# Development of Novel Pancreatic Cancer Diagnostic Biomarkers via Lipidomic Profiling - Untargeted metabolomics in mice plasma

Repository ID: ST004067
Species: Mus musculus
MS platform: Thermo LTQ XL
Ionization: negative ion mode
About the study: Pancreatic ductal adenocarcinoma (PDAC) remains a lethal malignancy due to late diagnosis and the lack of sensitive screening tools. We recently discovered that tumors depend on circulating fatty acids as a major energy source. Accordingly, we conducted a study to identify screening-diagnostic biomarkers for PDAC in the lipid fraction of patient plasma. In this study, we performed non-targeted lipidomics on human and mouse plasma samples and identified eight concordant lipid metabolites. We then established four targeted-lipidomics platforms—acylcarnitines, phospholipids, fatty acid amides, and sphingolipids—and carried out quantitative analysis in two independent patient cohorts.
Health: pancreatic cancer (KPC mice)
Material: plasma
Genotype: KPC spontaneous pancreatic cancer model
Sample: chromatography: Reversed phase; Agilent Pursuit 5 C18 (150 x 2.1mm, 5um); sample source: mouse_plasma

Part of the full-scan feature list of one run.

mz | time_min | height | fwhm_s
610.5 | 7.89 | 2.7e4 | 6
572.4 | 7.94 | 1.7e4 | 4
360.3 | 7.94 | 1.6e4 | 10
854.6 | 7.95 | 5.0e4 | 10
495.3 | 7.95 | 4.8e4 | 14
766.5 | 7.95 | 3.3e4 | 7
171.0 | 7.99 | 1.6e4 | 33
160.9 | 8.00 | 1.8e4 | 4
103.0 | 8.01 | 1.8e5 | 32
153.0 | 8.01 | 1.8e4 | 30
742.5 | 8.12 | 1.5e4 | 5
187.0 | 8.19 | 1.2e5 | 9
175.0 | 8.19 | 9.4e4 | 7
145.0 | 8.19 | 1.5e4 | 5
830.6 | 8.22 | 8.6e4 | 21
193.0 | 8.23 | 3.6e4 | 9
160.9 | 8.23 | 3.4e4 | 10
774.5 | 8.23 | 3.0e4 | 7
313.3 | 8.28 | 1.8e4 | 3
155.0 | 8.32 | 2.2e4 | 6
215.1 | 8.33 | 2.4e4 | 5
157.0 | 8.35 | 3.0e4 | 8
199.0 | 8.35 | 2.7e4 | 9
139.0 | 8.35 | 2.3e4 | 5
138.0 | 8.36 | 2.7e4 | 52
187.1 | 8.37 | 3.2e4 | 8
313.3 | 8.37 | 2.4e4 | 3
115.5 | 8.42 | 2.3e4 | 7
750.5 | 8.45 | 5.3e4 | 8
193.0 | 8.45 | 3.4e4 | 12
103.0 | 8.46 | 3.1e4 | 8
160.9 | 8.49 | 3.5e4 | 13
856.6 | 8.51 | 4.1e4 | 13
543.5 | 8.52 | 5.5e4 | 7
115.5 | 8.53 | 3.5e4 | 38
609.6 | 8.54 | 3.1e4 | 6
77.3 | 8.55 | 2.4e4 | 6
852.6 | 8.58 | 2.7e4 | 7
257.2 | 8.66 | 3.5e4 | 49
115.5 | 8.66 | 3.3e4 | 15
